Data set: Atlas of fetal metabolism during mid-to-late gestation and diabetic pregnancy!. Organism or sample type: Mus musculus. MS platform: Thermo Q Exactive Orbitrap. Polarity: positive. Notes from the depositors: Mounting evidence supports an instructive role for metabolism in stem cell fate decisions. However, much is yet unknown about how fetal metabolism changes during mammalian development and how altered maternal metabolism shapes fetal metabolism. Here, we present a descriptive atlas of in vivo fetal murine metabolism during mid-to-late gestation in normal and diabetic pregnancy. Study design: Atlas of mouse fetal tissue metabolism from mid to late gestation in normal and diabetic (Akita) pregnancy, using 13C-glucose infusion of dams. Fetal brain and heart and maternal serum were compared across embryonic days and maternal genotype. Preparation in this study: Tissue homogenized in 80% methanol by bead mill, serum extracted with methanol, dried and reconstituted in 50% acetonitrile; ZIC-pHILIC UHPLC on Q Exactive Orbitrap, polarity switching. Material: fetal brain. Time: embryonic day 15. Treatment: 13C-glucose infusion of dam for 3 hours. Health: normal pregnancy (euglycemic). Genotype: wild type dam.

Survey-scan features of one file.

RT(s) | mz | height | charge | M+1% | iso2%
567 | 205.1181 | 1.7e4 | - | - | -
567 | 596.1855 | 1.6e4 | - | - | -
567 | 229.1540 | 9.4e3 | - | - | -
571 | 104.0950 | 2.4e5 | - | - | -
571 | 405.0084 | 2.4e5 | 1 | 12 | -
571 | 104.1094 | 2.4e5 | - | - | -
571 | 104.1188 | 2.2e5 | - | - | -
571 | 104.1112 | 1.5e5 | - | - | -
571 | 104.1211 | 9.3e4 | - | - | -
571 | 212.1736 | 8.1e4 | - | - | -
571 | 529.9861 | 5.2e4 | - | - | -
571 | 725.9244 | 5.0e4 | 1 | 29 | -
571 | 605.9786 | 4.2e4 | - | - | -
571 | 104.1007 | 3.7e4 | - | - | -
571 | 649.0209 | 3.6e4 | - | - | -
571 | 104.1023 | 3.4e4 | - | - | -
571 | 104.1134 | 3.1e4 | - | - | -
571 | 684.2535 | 1.2e4 | - | - | -
571 | 546.0273 | 9.0e3 | - | - | -
574 | 525.0286 | 2.0e5 | 1 | 12 | -
574 | 627.9475 | 1.0e5 | 1 | 29 | 22
574 | 97.9917 | 4.4e4 | - | - | -
574 | 828.4226 | 4.1e4 | - | - | -
574 | 513.0187 | 3.2e4 | - | - | -
574 | 512.0149 | 3.1e4 | - | - | -
574 | 212.1201 | 2.3e4 | - | - | -
574 | 649.9284 | 2.2e4 | - | - | -
574 | 567.9687 | 2.0e4 | - | - | -
574 | 719.0888 | 1.7e4 | - | - | -
574 | 289.1136 | 1.6e4 | - | - | -
574 | 545.9483 | 1.6e4 | - | - | -
574 | 589.0081 | 1.6e4 | - | - | -
574 | 308.0342 | 1.6e4 | - | - | -
574 | 97.0280 | 1.3e4 | - | - | -
574 | 680.9239 | 1.2e4 | - | - | -
574 | 118.0724 | 7.9e3 | - | - | -
577 | 104.1201 | 2.5e5 | - | - | -
577 | 104.0967 | 2.4e5 | - | - | -
577 | 427.0942 | 1.6e5 | 1 | 16 | -
577 | 709.9338 | 1.5e5 | - | - | -
577 | 710.2199 | 1.0e5 | - | - | -
577 | 709.7905 | 9.7e4 | - | - | -
577 | 319.1127 | 9.5e4 | - | - | -
577 | 104.1366 | 8.7e4 | 1 | 15 | -
577 | 546.9978 | 8.5e4 | 1 | 25 | 20
577 | 213.0939 | 6.9e4 | - | - | -
577 | 260.0524 | 6.5e4 | - | - | -
577 | 327.5957 | 6.2e4 | - | - | -
577 | 551.9519 | 4.4e4 | 1 | 31 | -
577 | 586.9752 | 3.8e4 | - | - | -
577 | 426.9903 | 3.5e4 | - | - | -
577 | 148.0966 | 3.0e4 | - | - | -
577 | 538.0825 | 2.3e4 | - | - | -
577 | 484.2757 | 1.8e4 | - | - | -
577 | 508.0414 | 1.7e4 | - | - | -
577 | 274.0138 | 1.6e4 | - | - | -
577 | 643.9244 | 1.5e4 | - | - | -
577 | 507.6963 | 1.5e4 | - | - | -
581 | 104.1349 | 2.1e5 | 1 | 6 | -
581 | 177.0504 | 2.0e5 | - | - | -
581 | 621.3178 | 1.5e5 | - | - | -
581 | 621.4432 | 1.3e5 | - | - | -
581 | 178.0537 | 1.3e5 | - | - | -
581 | 134.0447 | 8.1e4 | - | - | -
581 | 179.0571 | 8.0e4 | - | - | -
581 | 621.6939 | 5.9e4 | - | - | -
581 | 709.6476 | 5.0e4 | 1 | 48 | -
581 | 621.0670 | 3.9e4 | 1 | 39 | -
581 | 180.0605 | 3.8e4 | - | - | -
581 | 135.0480 | 3.1e4 | - | - | -
581 | 750.0680 | 2.9e4 | - | - | -
581 | 136.0513 | 2.3e4 | - | - | -
581 | 386.0462 | 2.1e4 | - | - | -
581 | 152.0561 | 2.1e4 | - | - | -
581 | 508.2989 | 1.1e4 | - | - | -
581 | 213.1795 | 9.4e3 | - | - | -
584 | 243.0260 | 1.3e5 | 1 | 12 | -
584 | 621.5685 | 9.0e4 | - | - | -
584 | 257.1530 | 8.4e4 | - | - | -
584 | 104.0803 | 5.9e4 | - | - | -
584 | 828.0884 | 5.3e4 | - | - | -
584 | 768.0319 | 2.7e4 | - | - | -
584 | 127.0390 | 2.1e4 | - | - | -
584 | 207.0052 | 2.1e4 | - | - | -
584 | 827.7526 | 1.6e4 | 1 | 72 | -
584 | 772.0409 | 1.6e4 | - | - | -
584 | 240.1703 | 9.0e3 | - | - | -
584 | 250.0377 | 8.9e3 | - | - | -
584 | 118.1201 | 7.8e3 | - | - | -
587 | 273.1473 | 1.7e5 | 1 | 10 | -
587 | 375.1137 | 1.6e5 | 1 | 16 | -
587 | 225.0155 | 1.2e5 | 1 | 16 | -
587 | 283.0183 | 1.1e5 | 1 | 19 | -
587 | 265.1113 | 5.8e4 | - | - | -
587 | 284.0830 | 5.3e4 | - | - | -
587 | 281.0731 | 4.4e4 | - | - | -
587 | 300.1912 | 4.1e4 | - | - | -
587 | 262.1387 | 3.6e4 | - | - | -
587 | 284.1961 | 3.1e4 | - | - | -
587 | 267.0565 | 2.9e4 | - | - | -
587 | 145.0970 | 2.8e4 | - | - | -
587 | 744.0814 | 2.4e4 | - | - | -
587 | 221.1490 | 2.3e4 | - | - | -
587 | 503.1027 | 2.0e4 | - | - | -
587 | 282.0764 | 1.8e4 | - | - | -
587 | 993.5055 | 1.7e4 | - | - | -
587 | 247.0935 | 1.6e4 | - | - | -
587 | 231.0362 | 1.5e4 | - | - | -
587 | 299.3050 | 9.9e3 | - | - | -
587 | 384.0922 | 9.1e3 | - | - | -
590 | 710.0769 | 1.3e5 | - | - | -
590 | 621.1926 | 1.0e5 | - | - | -
590 | 290.1452 | 7.9e4 | - | - | -
590 | 277.1024 | 7.0e4 | - | - | -
590 | 621.8186 | 4.6e4 | - | - | -
590 | 710.5066 | 4.0e4 | - | - | -
590 | 462.1932 | 3.0e4 | - | - | -
590 | 587.1091 | 2.8e4 | - | - | -
590 | 409.0670 | 1.6e4 | - | - | -
590 | 993.9048 | 1.3e4 | - | - | -
590 | 993.7049 | 1.2e4 | - | - | -
590 | 454.1601 | 1.2e4 | - | - | -
590 | 158.0963 | 7.6e3 | - | - | -
594 | 609.1875 | 1.7e5 | - | - | -
594 | 475.2025 | 1.6e5 | 1 | 24 | -
594 | 336.1394 | 1.4e5 | 1 | 16 | -
594 | 287.0869 | 1.1e5 | - | - | -
594 | 276.1549 | 8.6e4 | - | - | -
594 | 516.1847 | 7.8e4 | 1 | 19 | -
594 | 380.1292 | 7.3e4 | - | - | -
594 | 304.1609 | 7.2e4 | - | - | -
594 | 626.2140 | 6.9e4 | - | - | -
594 | 488.1631 | 6.9e4 | - | - | -
594 | 547.1637 | 6.4e4 | - | - | -
594 | 710.3633 | 6.4e4 | - | - | -
594 | 647.1435 | 6.3e4 | - | - | -
594 | 612.1798 | 6.1e4 | - | - | -
594 | 322.1237 | 5.5e4 | - | - | -
594 | 70.1295 | 5.4e4 | - | - | -
594 | 446.1163 | 4.7e4 | - | - | -
594 | 117.1024 | 4.3e4 | - | - | -
594 | 424.1551 | 4.1e4 | - | - | -
594 | 812.0923 | 4.0e4 | - | - | -
594 | 158.0443 | 3.6e4 | - | - | -
594 | 834.0643 | 2.8e4 | - | - | -
594 | 394.1447 | 2.1e4 | - | - | -
594 | 269.0764 | 2.1e4 | - | - | -
594 | 425.0435 | 1.8e4 | - | - | -
594 | 245.0773 | 1.4e4 | - | - | -
594 | 204.0864 | 1.2e4 | - | - | -
594 | 128.0706 | 1.1e4 | - | - | -
594 | 201.1594 | 9.5e3 | - | - | -
594 | 183.1016 | 9.3e3 | - | - | -
594 | 217.0817 | 7.6e3 | - | - | -
597 | 538.1668 | 1.4e5 | 1 | 24 | -
597 | 206.1519 | 1.2e5 | - | - | -
597 | 212.0589 | 1.2e5 | - | - | -
597 | 265.0555 | 6.8e4 | - | - | -
597 | 212.0161 | 6.0e4 | - | - | -
597 | 305.1541 | 4.9e4 | - | - | -
597 | 187.0001 | 3.0e4 | - | - | -
597 | 349.0612 | 2.9e4 | - | - | -
597 | 447.0380 | 2.8e4 | - | - | -
597 | 368.0933 | 2.6e4 | - | - | -
597 | 828.5898 | 2.6e4 | - | - | -
597 | 384.0704 | 1.8e4 | - | - | -
597 | 189.1345 | 1.7e4 | - | - | -
597 | 460.1667 | 1.6e4 | - | - | -
597 | 214.9705 | 1.2e4 | - | - | -
600 | 404.0247 | 1.9e5 | 1 | 11 | -
600 | 147.1126 | 1.3e5 | - | - | -
600 | 426.0065 | 3.1e4 | - | - | -
600 | 218.9839 | 3.0e4 | - | - | -
600 | 204.1473 | 3.0e4 | - | - | -
600 | 204.0268 | 1.6e4 | - | - | -
600 | 224.1280 | 1.0e4 | - | - | -
604 | 290.0977 | 1.1e5 | 1 | 11 | -
604 | 192.0501 | 7.4e4 | - | - | -
604 | 142.9480 | 6.5e4 | - | - | -
604 | 291.0818 | 6.1e4 | - | - | -
604 | 252.1438 | 2.3e4 | - | - | -
604 | 554.1408 | 1.6e4 | - | - | -
604 | 201.9726 | 1.5e4 | - | - | -
604 | 300.9833 | 1.2e4 | - | - | -
604 | 156.0700 | 8.8e3 | - | - | -
604 | 205.0041 | 8.4e3 | - | - | -
604 | 115.0756 | 8.3e3 | - | - | -
607 | 340.0800 | 4.1e4 | - | - | -
607 | 203.0724 | 2.2e4 | - | - | -
607 | 332.0530 | 1.3e4 | - | - | -
607 | 206.0551 | 1.0e4 | - | - | -
610 | 212.0120 | 1.3e5 | 1 | 8 | -
610 | 238.0375 | 1.1e5 | - | - | -
610 | 746.0967 | 6.6e4 | 1 | 29 | -
610 | 301.1518 | 6.4e4 | - | - | -
610 | 212.0647 | 5.3e4 | - | - | -
610 | 827.9215 | 3.2e4 | 3 | 121 | -
610 | 330.0723 | 3.2e4 | - | - | -
610 | 104.0824 | 1.3e4 | - | - | -
610 | 118.0511 | 1.0e4 | - | - | -
610 | 217.1793 | 8.8e3 | - | - | -
610 | 200.1280 | 8.7e3 | - | - | -
610 | 192.1593 | 8.0e3 | - | - | -
610 | 192.1674 | 7.6e3 | - | - | -
610 | 128.1070 | 7.0e3 | - | - | -
614 | 309.1649 | 1.4e5 | 1 | 14 | -
614 | 250.0504 | 1.1e5 | - | - | -
614 | 669.0778 | 6.7e4 | 1 | 46 | 47
614 | 537.0979 | 4.5e4 | 2 | 34 | -
614 | 205.1543 | 4.0e4 | - | - | -
614 | 657.1202 | 4.0e4 | - | - | -
614 | 617.1568 | 3.7e4 | - | - | -
614 | 355.0180 | 3.3e4 | - | - | -
614 | 228.1956 | 3.0e4 | - | - | -
614 | 612.7529 | 2.9e4 | - | - | -
614 | 749.0788 | 2.6e4 | - | - | -
614 | 261.1206 | 2.5e4 | - | - | -
614 | 754.1768 | 1.6e4 | - | - | -
614 | 89.1078 | 1.3e4 | - | - | -
614 | 284.0524 | 1.3e4 | - | - | -
614 | 83.0609 | 1.1e4 | - | - | -
614 | 171.0532 | 1.1e4 | - | - | -
614 | 118.0723 | 9.5e3 | - | - | -
614 | 179.0483 | 9.1e3 | - | - | -
614 | 311.0898 | 8.9e3 | - | - | -
614 | 170.1286 | 8.6e3 | - | - | -
614 | 177.0545 | 8.6e3 | - | - | -
614 | 154.0861 | 8.3e3 | - | - | -
614 | 240.1704 | 7.9e3 | - | - | -
617 | 100.1124 | 2.4e5 | 1 | 8 | -
617 | 308.0816 | 1.6e5 | 2 | 27 | -
617 | 212.0615 | 1.5e5 | 1 | 8 | -
617 | 194.1174 | 9.6e4 | - | - | -
617 | 590.0882 | 8.7e4 | - | - | -
617 | 188.1154 | 8.5e4 | 2 | 21 | -
617 | 276.1952 | 8.1e4 | 1 | 20 | -
617 | 277.1024 | 7.1e4 | - | - | -
617 | 651.1081 | 5.7e4 | 1 | 33 | -
617 | 399.1437 | 5.3e4 | - | - | -
617 | 613.2098 | 4.7e4 | - | - | -
617 | 375.2229 | 4.6e4 | - | - | -
617 | 146.1650 | 4.5e4 | - | - | -
617 | 382.1997 | 4.4e4 | - | - | -
617 | 308.5878 | 3.4e4 | - | - | -
617 | 613.1983 | 3.3e4 | - | - | -
617 | 824.2449 | 2.7e4 | - | - | -
617 | 212.0724 | 2.7e4 | - | - | -
617 | 70.5706 | 2.5e4 | - | - | -
617 | 142.0861 | 2.4e4 | - | - | -
617 | 320.1083 | 2.2e4 | - | - | -
617 | 326.0563 | 1.8e4 | - | - | -
617 | 484.1149 | 1.6e4 | - | - | -
617 | 171.0883 | 1.4e4 | - | - | -
617 | 153.2878 | 1.4e4 | - | - | -
617 | 274.1758 | 1.2e4 | - | - | -
617 | 151.0865 | 1.1e4 | - | - | -
617 | 439.2101 | 9.9e3 | - | - | -
617 | 95.0608 | 9.1e3 | - | - | -
617 | 354.2843 | 8.3e3 | - | - | -
620 | 212.1266 | 1.3e5 | - | - | -
620 | 212.1048 | 8.8e4 | - | - | -
620 | 612.1262 | 3.4e4 | - | - | -
620 | 104.0737 | 1.5e4 | - | - | -
620 | 171.1724 | 9.9e3 | - | - | -
624 | 733.1060 | 8.6e4 | 1 | 37 | 19
624 | 112.0872 | 7.9e4 | - | - | -
624 | 245.0763 | 5.1e4 | - | - | -
624 | 380.0749 | 4.6e4 | - | - | -
624 | 342.2014 | 2.7e4 | - | - | -
624 | 316.1610 | 2.3e4 | - | - | -
624 | 755.0914 | 1.4e4 | - | - | -
624 | 387.1391 | 1.3e4 | - | - | -
624 | 311.1991 | 1.0e4 | - | - | -
627 | 711.1251 | 2.2e5 | 1 | 28 | 20
627 | 248.0760 | 1.2e5 | - | - | -
627 | 249.0714 | 5.1e4 | - | - | -
627 | 831.0750 | 2.6e4 | - | - | -
627 | 285.0689 | 2.5e4 | - | - | -
627 | 103.0869 | 1.9e4 | - | - | -
627 | 243.1371 | 1.8e4 | - | - | -
627 | 262.1432 | 1.0e4 | - | - | -
627 | 118.1204 | 8.5e3 | - | - | -
627 | 394.1889 | 7.7e3 | - | - | -
627 | 176.0552 | 6.6e3 | - | - | -
630 | 142.9384 | 9.1e4 | - | - | -
630 | 137.9831 | 6.1e4 | - | - | -
630 | 244.0232 | 4.4e4 | - | - | -
630 | 252.9767 | 4.1e4 | - | - | -
630 | 248.0214 | 3.7e4 | - | - | -
630 | 133.0277 | 3.3e4 | - | - | -
630 | 176.9613 | 3.1e4 | - | - | -
630 | 257.9319 | 3.1e4 | - | - | -
630 | 202.9972 | 2.3e4 | - | - | -
630 | 262.8875 | 2.3e4 | - | - | -
630 | 218.9746 | 1.8e4 | - | - | -
630 | 158.9123 | 1.7e4 | - | - | -
630 | 300.9737 | 1.4e4 | - | - | -
630 | 193.9881 | 1.4e4 | - | - | -
630 | 290.0719 | 1.2e4 | - | - | -
630 | 354.0256 | 1.1e4 | - | - | -
630 | 221.0077 | 9.9e3 | - | - | -
630 | 340.0271 | 9.6e3 | - | - | -
630 | 316.9507 | 9.4e3 | - | - | -
630 | 240.9566 | 9.1e3 | - | - | -
630 | 99.0557 | 8.7e3 | - | - | -
630 | 306.1807 | 6.2e3 | - | - | -
630 | 253.0475 | 5.8e3 | - | - | -
633 | 250.0376 | 4.4e4 | - | - | -
633 | 260.0009 | 2.7e4 | - | - | -
633 | 198.9431 | 2.3e4 | - | - | -
633 | 224.9784 | 2.1e4 | - | - | -
633 | 183.9651 | 1.9e4 | - | - | -
633 | 264.0532 | 1.5e4 | - | - | -
633 | 397.1017 | 1.5e4 | - | - | -
633 | 251.0407 | 1.5e4 | - | - | -
633 | 164.9204 | 1.4e4 | - | - | -
633 | 529.9848 | 1.0e4 | - | - | -
633 | 270.1806 | 9.3e3 | - | - | -
633 | 73.0654 | 7.1e3 | - | - | -
637 | 523.9708 | 6.6e4 | 1 | 25 | 12
637 | 506.9429 | 3.8e4 | 1 | 23 | -
637 | 621.9373 | 3.1e4 | - | - | -
637 | 564.9972 | 2.7e4 | 1 | 23 | -
637 | 524.9550 | 2.0e4 | - | - | -
637 | 252.0442 | 1.6e4 | - | - | -
637 | 541.9811 | 1.0e4 | - | - | -
637 | 447.0400 | 8.7e3 | - | - | -
637 | 223.9445 | 7.0e3 | - | - | -
637 | 187.0963 | 6.9e3 | - | - | -
640 | 212.0685 | 1.3e5 | - | - | -
640 | 211.0642 | 1.3e5 | - | - | -
640 | 547.9707 | 9.7e4 | 1 | 25 | 16
640 | 484.9746 | 9.7e4 | 1 | 14 | -
640 | 506.9575 | 7.1e4 | 1 | 13 | -
640 | 213.0707 | 6.6e4 | - | - | -
640 | 466.0127 | 5.0e4 | - | - | -
640 | 205.1295 | 3.2e4 | - | - | -
640 | 214.0742 | 2.8e4 | - | - | -
640 | 269.0692 | 2.0e4 | - | - | -
640 | 563.9479 | 1.7e4 | - | - | -
640 | 189.1505 | 1.5e4 | - | - | -
640 | 147.0287 | 1.4e4 | - | - | -
640 | 626.9020 | 1.2e4 | - | - | -
640 | 604.9183 | 1.2e4 | - | - | -
640 | 528.9398 | 1.1e4 | - | - | -
640 | 152.0559 | 1.0e4 | - | - | -
640 | 215.0771 | 1.0e4 | - | - | -
640 | 561.9684 | 9.2e3 | - | - | -
640 | 528.9245 | 8.5e3 | - | - | -
640 | 192.1673 | 7.5e3 | - | - | -
640 | 195.0649 | 6.5e3 | - | - | -
640 | 253.1795 | 6.3e3 | - | - | -
643 | 217.0226 | 1.7e5 | - | - | -
643 | 216.0192 | 1.5e5 | - | - | -
643 | 218.0259 | 7.3e4 | - | - | -
643 | 297.0562 | 6.8e4 | - | - | -
643 | 230.9899 | 5.9e4 | - | - | -
643 | 268.0657 | 4.1e4 | - | - | -
643 | 298.0595 | 3.5e4 | - | - | -
643 | 219.0296 | 2.9e4 | - | - | -
643 | 232.9967 | 2.7e4 | - | - | -
643 | 296.0971 | 2.6e4 | - | - | -
643 | 231.9930 | 2.6e4 | - | - | -
643 | 193.0341 | 2.4e4 | - | - | -
643 | 300.0659 | 1.8e4 | - | - | -
643 | 224.0761 | 1.6e4 | - | - | -
643 | 190.1568 | 1.4e4 | - | - | -
643 | 258.0364 | 1.3e4 | - | - | -
643 | 297.1004 | 1.3e4 | - | - | -
643 | 298.1037 | 1.3e4 | - | - | -
643 | 257.0331 | 1.3e4 | - | - | -
643 | 233.9998 | 1.2e4 | - | - | -
643 | 274.0401 | 1.2e4 | - | - | -
643 | 507.0273 | 1.2e4 | - | - | -
643 | 569.9526 | 1.1e4 | - | - | -
643 | 254.1608 | 1.1e4 | - | - | -
643 | 164.1281 | 8.5e3 | - | - | -
643 | 299.0535 | 7.5e3 | - | - | -
647 | 212.1781 | 8.8e4 | - | - | -
647 | 264.0710 | 4.3e4 | - | - | -
647 | 299.0627 | 3.6e4 | - | - | -
647 | 606.0830 | 2.9e4 | 1 | 46 | -
647 | 256.0298 | 2.7e4 | - | - | -
647 | 236.9980 | 1.9e4 | - | - | -
647 | 368.0403 | 1.7e4 | - | - | -
647 | 278.0115 | 1.5e4 | - | - | -
647 | 239.0043 | 1.0e4 | - | - | -
647 | 167.1065 | 6.4e3 | - | - | -
650 | 212.0143 | 1.0e5 | - | - | -
650 | 175.1440 | 1.8e4 | - | - | -
650 | 609.0932 | 1.3e4 | - | - | -
650 | 612.1033 | 9.6e3 | - | - | -
653 | 369.2488 | 1.6e5 | 1 | 18 | -
653 | 341.0025 | 4.8e4 | 1 | 21 | 16
653 | 406.1448 | 3.2e4 | - | - | -
653 | 185.1284 | 3.1e4 | - | - | -
653 | 298.1867 | 2.2e4 | - | - | -
653 | 322.9918 | 1.7e4 | - | - | -
653 | 133.0907 | 1.4e4 | - | - | -
653 | 104.0433 | 1.1e4 | - | - | -
